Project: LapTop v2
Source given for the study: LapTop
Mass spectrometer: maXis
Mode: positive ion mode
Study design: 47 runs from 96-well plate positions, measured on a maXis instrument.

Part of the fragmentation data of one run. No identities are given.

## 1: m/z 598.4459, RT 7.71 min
mz: 596.848,596.415,595.410,594.916,586.464,579.432,367.331,324.004,321.881,321.243,317.176,243.177,233.082,199.142,179.115,147.115,141.866,114.882
height: 52,91,100,47,55,92,49,56,47,48,55,46,46,78,58,51,51,47

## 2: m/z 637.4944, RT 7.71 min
mz: 635.441,634.439,600.420,595.420,587.794,573.444,516.376,494.336,493.319,449.340,364.239,356.339,329.239,319.233,309.172,200.855,191.109,183.118
height: 100,46,23,24,22,28,22,27,22,22,22,24,47,27,34,23,31,24

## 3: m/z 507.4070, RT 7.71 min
mz: 505.351,505.110,504.386,449.317,419.326,253.135,251.126,249.152,245.742,239.234,230.144,227.218,223.139,205.119,197.119,179.104,167.033,131.093
height: 100,36,46,48,35,36,35,37,41,41,41,41,35,36,43,39,41,47

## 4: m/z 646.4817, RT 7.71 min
mz: 644.450,643.914,643.445,586.409,534.297,507.360,489.343,347.215,319.191,318.174,317.171,302.134,291.194,278.135,263.154,262.145,261.108,205.089
height: 32,26,48,45,24,21,27,23,42,36,100,21,30,21,28,25,26,27

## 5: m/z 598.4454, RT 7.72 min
mz: 596.415,596.042,595.492,595.474,595.420,565.424,555.393,511.472,502.343,377.226,349.232,333.199,315.170,279.109,227.092,195.136,151.148,121.105
height: 90,69,81,77,88,74,70,72,80,72,70,84,100,72,77,77,79,80

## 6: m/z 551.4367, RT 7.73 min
mz: 549.375,545.260,532.814,477.268,420.764,415.282,269.192,247.222,245.140,227.092,225.271,212.118,211.094,187.160,127.040,121.066,119.082,95.085
height: 100,12,9,9,12,14,9,9,18,9,9,12,39,9,12,9,10,9

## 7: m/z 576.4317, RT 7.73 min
mz: 574.413,574.381,573.883,573.413,573.403,573.381,507.371,394.206,377.302,365.151,335.220,317.175,299.153,289.120,245.185,233.115,233.077,53.919
height: 78,90,21,76,100,62,39,19,24,19,19,38,33,20,20,41,32,20

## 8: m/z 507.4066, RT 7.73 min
mz: 505.354,399.320,331.177,309.179,307.179,296.319,251.116,235.087,229.146,185.074,177.127,165.062,143.083,135.085,128.062,115.959,105.070,91.051
height: 100,26,26,28,25,26,33,48,26,31,25,28,31,26,25,27,30,26

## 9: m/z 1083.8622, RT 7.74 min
mz: 1081.693,1080.735,1079.696,817.415,633.426,632.406,587.404,573.426,559.402,552.388,551.389,549.378,381.277,311.162,291.154,211.093,194.126,151.043
height: 39,40,60,38,36,48,36,48,59,88,100,58,39,47,38,41,36,39

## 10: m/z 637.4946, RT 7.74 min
mz: 635.454,634.457,634.425,633.932,633.892,598.887,571.450,494.321,493.331,481.273,467.367,349.232,325.168,207.169,189.130,183.064,135.089,133.104
height: 96,100,38,32,30,32,30,29,43,36,30,30,30,31,43,34,37,34

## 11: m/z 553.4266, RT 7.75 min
mz: 551.390,550.359
height: 100,4

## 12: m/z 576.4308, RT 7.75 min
mz: 574.411,574.381,573.800,573.415,573.371,547.510,515.365,439.351,420.087,351.245,321.167,317.171,307.191,233.116,233.083,223.094,221.117,212.103
height: 72,100,23,70,69,23,28,23,23,23,42,51,27,34,27,39,23,24

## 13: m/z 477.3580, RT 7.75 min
mz: 477.352,475.370,475.337,475.250,460.778,455.861,431.366,425.259,418.293,367.194,365.200,305.169,248.001,203.124,171.062,153.054,135.046,98.071
height: 100,21,15,7,7,7,6,7,10,6,13,7,7,8,10,32,12,8

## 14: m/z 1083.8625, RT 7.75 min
mz: 1081.683,1080.663,1075.910,604.459,564.304,552.384,551.373,549.369,535.368,475.341,438.033,319.193,295.085,231.077,230.986,203.068,139.070,125.051
height: 74,75,93,76,76,72,100,75,90,72,78,75,82,82,74,81,85,74

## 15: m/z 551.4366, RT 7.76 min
mz: 549.377,515.988,483.356,449.380,399.280,384.163,370.390,344.233,329.192,321.257,298.342,274.184,215.208,174.075,170.045,143.124,111.046,99.044
height: 100,36,33,35,34,32,40,32,36,32,32,34,32,34,33,46,39,35

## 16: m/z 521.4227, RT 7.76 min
mz: 519.360,518.392,501.385,483.470,455.239,395.316,343.215,324.172,285.251,265.135,244.242,209.117,209.045,206.848,177.140,164.151,127.108,109.101
height: 100,11,11,12,12,11,13,12,13,16,12,43,12,12,11,12,11,11

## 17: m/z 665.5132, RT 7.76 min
mz: 663.544,663.482,662.482,662.431,661.466,646.471,491.337,477.346,407.250,375.286,362.215,351.215,349.302,334.274,227.128,225.100,212.112,135.078
height: 21,100,14,14,23,15,22,20,43,13,14,18,14,17,15,16,16,14

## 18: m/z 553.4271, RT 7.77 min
mz: 551.620,551.394,551.329,550.385,545.362
height: 16,100,16,20,23

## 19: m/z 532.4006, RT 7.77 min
mz: 530.382,530.337,529.383,524.296,511.399,491.347,465.338,325.275,278.182,277.144,259.144,249.105,245.160,227.122,221.117,195.100,189.086,173.162
height: 76,61,100,47,63,71,79,54,49,65,53,98,46,52,49,56,54,53

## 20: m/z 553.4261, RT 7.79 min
mz: 551.446,551.383,550.644,550.419,550.367,535.405,534.913,195.108,109.098,109.066,107.108
height: 72,100,28,49,49,22,29,23,39,26,24

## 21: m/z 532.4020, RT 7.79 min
mz: 530.393,530.355,529.413,529.379,529.337,508.579,492.356,467.314,463.352,411.983,278.109,277.139,249.110,245.163,207.134,163.085,158.966,117.090
height: 58,100,57,65,61,59,50,50,69,51,50,58,56,50,87,53,78,55

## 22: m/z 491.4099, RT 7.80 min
mz: 489.443,489.401,489.355,488.845,488.324,367.266,309.207,237.131,236.130,235.131,234.112,233.112,199.041,183.975,180.047,172.090,151.001,75.082
height: 11,17,23,9,11,9,10,9,23,100,9,23,10,9,9,11,10,9

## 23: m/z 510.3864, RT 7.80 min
mz: 508.358,508.152,507.376,482.941,468.355,467.348,381.789,341.739,238.880,237.110,233.112,215.132,184.817,181.087,159.108,147.082,133.063,125.129
height: 43,43,100,39,70,85,45,46,45,40,38,44,46,43,42,50,41,39

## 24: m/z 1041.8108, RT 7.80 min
mz: 1039.728,1037.728,729.452,633.436,577.408,573.393,519.371,430.908,429.290,419.297,413.267,395.269,395.111,362.950,317.169,301.148,233.143,226.954
height: 64,49,48,54,92,100,56,53,55,52,87,48,49,65,55,48,46,96

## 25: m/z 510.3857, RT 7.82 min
mz: 508.365,507.411,507.363,501.340,472.389,469.349,468.357,467.350,429.296,382.303,322.830,200.903,193.094,164.141,146.106,138.048,137.133,133.100
height: 29,16,17,10,9,16,27,100,20,9,10,9,9,9,10,9,9,9

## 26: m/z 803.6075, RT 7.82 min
mz: 801.547,800.584,800.529,417.229,415.273,414.325,414.270,413.266,402.840,302.143,301.141,233.110,189.017
height: 7,5,5,5,7,5,33,100,4,8,21,5,8

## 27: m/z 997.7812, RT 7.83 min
mz: 995.698,994.662,993.702,574.363,535.394,534.384,533.385,532.382,532.359,490.357,489.355,481.674,477.349,467.341,277.182,265.962,246.141,226.950
height: 49,62,50,67,73,75,100,42,42,54,75,45,40,59,39,41,51,58

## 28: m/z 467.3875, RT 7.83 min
mz: 465.743,465.374,465.325,440.208,424.324,417.328,376.404,317.277,275.265,212.028,199.777,171.100,158.972,155.058,153.066,147.119,122.102,101.077
height: 30,100,33,50,36,42,31,50,33,40,36,34,33,37,35,37,38,35

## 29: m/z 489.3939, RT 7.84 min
mz: 487.352,454.338,433.297,355.311,335.285,295.173,272.090,246.219,239.941,235.126,234.158,234.118,233.116,225.091,219.833,165.970,147.110,105.070
height: 10,7,6,7,8,6,6,6,7,10,6,24,100,7,6,8,6,6

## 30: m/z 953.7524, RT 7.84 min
mz: 951.645,887.618,774.494,613.425,572.383,565.452,507.391,498.357,498.314,491.364,490.356,489.353,487.399,478.358,477.354,429.292,334.165,233.118
height: 31,18,20,18,18,20,29,18,20,26,28,100,20,20,50,23,18,39

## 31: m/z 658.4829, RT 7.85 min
mz: 656.526,655.472,598.412,486.278,427.258,426.253,374.148,317.176,292.153,274.147,261.141,256.132,246.148,228.139,201.126,145.067,117.070,46.009
height: 50,51,58,82,50,53,51,100,77,55,49,53,55,80,62,97,79,51

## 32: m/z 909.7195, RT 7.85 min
mz: 907.615,906.671,905.649,905.604,876.086,599.438,523.401,517.384,515.364,497.363,491.370,477.352,445.346,307.165,277.198,233.114,225.109,129.984
height: 100,37,58,52,33,37,41,39,40,49,47,54,34,32,33,37,37,33

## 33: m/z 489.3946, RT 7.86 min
mz: 487.391,487.358,487.327,415.721,402.736,393.350,367.842,326.295,302.883,247.072,235.123,234.120,233.115,231.092,214.147,175.103,157.110,133.107
height: 9,10,15,14,11,9,10,12,11,10,9,39,100,9,10,10,9,12

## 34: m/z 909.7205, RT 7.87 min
mz: 907.610,906.640,906.544,905.659,905.608,679.493,649.461,613.400,572.389,572.344,446.312,421.250,343.182,317.174,301.148,187.217,153.056,147.975
height: 90,50,100,53,70,55,52,87,99,60,74,50,66,57,60,49,51,52

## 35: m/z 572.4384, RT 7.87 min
mz: 570.476,570.368,512.369,460.268,401.246,400.246,349.161,348.139,319.189,317.171,288.120,266.144,248.130,220.136,216.101,202.121,175.112,147.113
height: 19,23,54,58,31,39,18,42,21,100,24,29,87,41,22,50,34,26

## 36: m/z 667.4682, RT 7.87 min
mz: 665.486,664.480,663.426,624.424,622.437,622.406,601.432,600.433,599.427,576.414,552.874,408.245,387.131,192.898,189.015,177.016,131.979,104.995
height: 27,15,7,7,14,11,12,39,100,7,7,9,7,7,9,9,7,11

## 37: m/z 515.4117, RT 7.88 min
mz: 513.412,513.334,512.430,427.994,377.292,314.266,285.194,261.145,235.129,234.117,233.114,202.136,181.065,121.122,121.102,116.066,105.068,96.051
height: 10,9,7,7,8,7,8,13,16,14,100,7,7,9,8,9,7,7

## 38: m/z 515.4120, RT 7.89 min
mz: 513.397,467.345,454.097,449.351,409.815,400.027,273.192,261.145,260.985,259.120,250.157,235.134,234.121,233.113,195.108,175.110,165.123,117.073
height: 10,12,11,11,9,11,11,58,10,10,13,25,16,100,9,17,9,10

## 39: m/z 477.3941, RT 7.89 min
mz: 475.348,474.396,474.292,471.158,444.906,438.354,424.193,417.889,336.226,317.182,306.173,272.100,249.171,193.083,175.139,155.075,142.967,45.032
height: 100,62,58,71,51,56,54,67,58,58,61,72,61,56,61,71,60,50

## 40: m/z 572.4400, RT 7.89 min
mz: 570.932,570.396,570.366,515.412,514.419,513.416,513.348,460.269,401.246,400.244,348.158,317.170,315.158,275.166,266.158,248.122,174.138,105.070
height: 24,23,24,29,42,25,29,27,27,36,26,32,100,47,22,35,32,22

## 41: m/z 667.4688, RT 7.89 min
mz: 667.468,665.468,664.489,664.478,663.482,621.401,603.518,601.432,600.429,599.498,599.425,421.331,415.205,413.191,353.229,311.298,257.104,143.083
height: 43,30,23,21,15,38,15,16,79,14,100,12,15,17,13,16,12,17

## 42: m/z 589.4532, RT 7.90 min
mz: 587.710,587.400,554.427,445.279,444.348,431.311,336.199,335.178,334.176,333.168,307.191,266.111,265.106,254.225,239.200,233.108,105.074,50.028
height: 29,88,32,27,25,25,26,25,40,100,26,27,38,27,24,35,24,29

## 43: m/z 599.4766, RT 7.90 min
mz: 597.428,597.359,589.449,515.405,475.076,467.315,366.139,359.194,345.204,343.209,317.180,312.317,289.242,261.113,213.104,193.085,181.124,159.113
height: 100,32,33,31,34,31,33,32,55,34,34,31,31,61,33,33,34,38

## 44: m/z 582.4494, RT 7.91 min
mz: 580.939,580.431,580.396,579.431,579.417,553.566,545.404,522.380,517.383,513.822,445.306,411.298,311.221,309.991,261.143,233.113,181.087,45.033
height: 34,51,68,100,81,31,28,32,36,32,62,31,26,29,38,29,26,33

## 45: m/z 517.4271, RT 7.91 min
mz: 515.395,515.376,262.148,261.146,234.117,233.113
height: 5,4,24,100,5,13

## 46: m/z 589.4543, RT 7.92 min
mz: 587.395,586.418,575.688,400.377,349.804,335.220,335.181,334.169,333.166,331.150,315.154,308.183,307.190,300.834,289.140,259.179,252.898,233.118
height: 60,38,31,28,28,41,55,42,92,40,26,40,100,31,28,27,29,42

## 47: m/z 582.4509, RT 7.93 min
mz: 580.496,580.430,579.420,575.477,523.432,447.292,445.308,113.056
height: 53,95,89,45,47,46,100,47

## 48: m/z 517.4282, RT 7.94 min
mz: 515.366,482.391,473.375,448.374,262.154,261.147,249.912,244.930,234.119,233.113,221.156,161.998,155.078,151.072,145.127,105.068
height: 9,4,5,4,21,100,4,4,7,6,4,4,4,4,5,4

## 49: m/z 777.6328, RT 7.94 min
mz: 775.540,775.053,774.567,774.509,773.521,773.223,542.191,523.345,519.299,493.305,471.229,447.267,431.272,399.280,267.144,133.104,129.994,90.977
height: 100,31,54,53,48,32,31,29,28,29,28,32,35,28,31,29,44,29

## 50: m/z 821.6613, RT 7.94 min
mz: 819.631,819.575,818.557,818.092,817.559,799.582,787.043,761.487,711.115,535.292,485.356,477.329,464.346,439.284,334.213,295.310,271.150,220.172
height: 54,84,100,45,64,37,62,51,46,45,36,38,45,38,44,38,36,38

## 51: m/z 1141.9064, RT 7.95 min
mz: 1139.807,1139.751,1138.668,1137.778,832.534,666.452,633.426,589.417,564.389,563.440,561.418,445.311,439.183,348.188,307.217,243.941,215.815,161.058
height: 100,48,44,67,46,50,75,58,46,44,46,53,47,52,44,66,49,45

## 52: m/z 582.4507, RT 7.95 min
mz: 580.425,579.425
height: 82,100

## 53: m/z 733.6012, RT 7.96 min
mz: 731.508,731.000,730.540,699.665,679.705,654.870,635.475,635.304,518.779,421.315,419.238,404.245,402.235,401.224,309.158,197.078,149.053,123.047
height: 100,38,39,37,38,40,40,37,38,41,49,40,52,38,43,43,51,40

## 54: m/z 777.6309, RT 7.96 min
mz: 775.534,774.557,774.522,773.553,773.511,713.490,693.466,642.512,520.294,519.293,485.285,431.222,371.854,351.282,317.256,226.951,219.093,96.108
height: 100,40,64,38,38,21,19,21,24,44,18,19,20,31,19,34,18,20

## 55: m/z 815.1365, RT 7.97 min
mz: 813.635,813.573,812.643,812.559,812.538,811.557,794.559,745.480,679.491,637.589,424.349,424.304,353.021,278.182,239.123,191.098,111.050,83.994
height: 69,100,34,61,41,35,33,32,25,28,27,47,27,30,25,27,25,32

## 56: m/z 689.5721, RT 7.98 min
mz: 688.013,687.494,686.447,667.438,645.489,530.924,459.354,433.220,431.207,362.245,361.237,360.230,359.226,294.368,267.114,207.143,109.106,66.920
height: 21,100,26,22,26,29,25,45,23,52,82,21,35,22,33,23,21,23

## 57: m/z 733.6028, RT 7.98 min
mz: 731.504,730.532,715.528,447.285,439.312,403.249,402.235,359.209,357.162,305.139,271.163,223.113,163.116,147.078,136.129,120.971,117.088,111.035
height: 100,73,35,41,31,36,39,36,31,56,32,32,31,31,31,51,42,30

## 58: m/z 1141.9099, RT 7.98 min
mz: 1140.153,1139.798,1139.706,1138.855,1138.762,741.472,701.507,635.432,634.434,633.458,589.414,559.439,543.367,362.925,305.192,265.973,226.950,151.114
height: 35,100,40,33,33,39,28,33,27,38,30,30,29,51,32,26,60,28

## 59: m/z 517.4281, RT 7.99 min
mz: 515.435,515.368,404.314,277.175,263.161,262.151,261.147,253.246,235.127,233.123,217.120,198.803,161.930,148.161,145.105,123.091,120.085,46.997
height: 7,10,6,5,10,23,100,6,8,6,5,8,5,6,5,6,5,6

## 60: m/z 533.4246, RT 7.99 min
mz: 531.836,531.437,531.387,531.312,530.358,511.534,475.351,465.297,399.288,387.280,322.909,280.156,249.110,243.137,193.099,147.074,115.933,79.002
height: 31,30,100,32,38,32,35,34,31,38,33,34,87,32,33,30,32,32
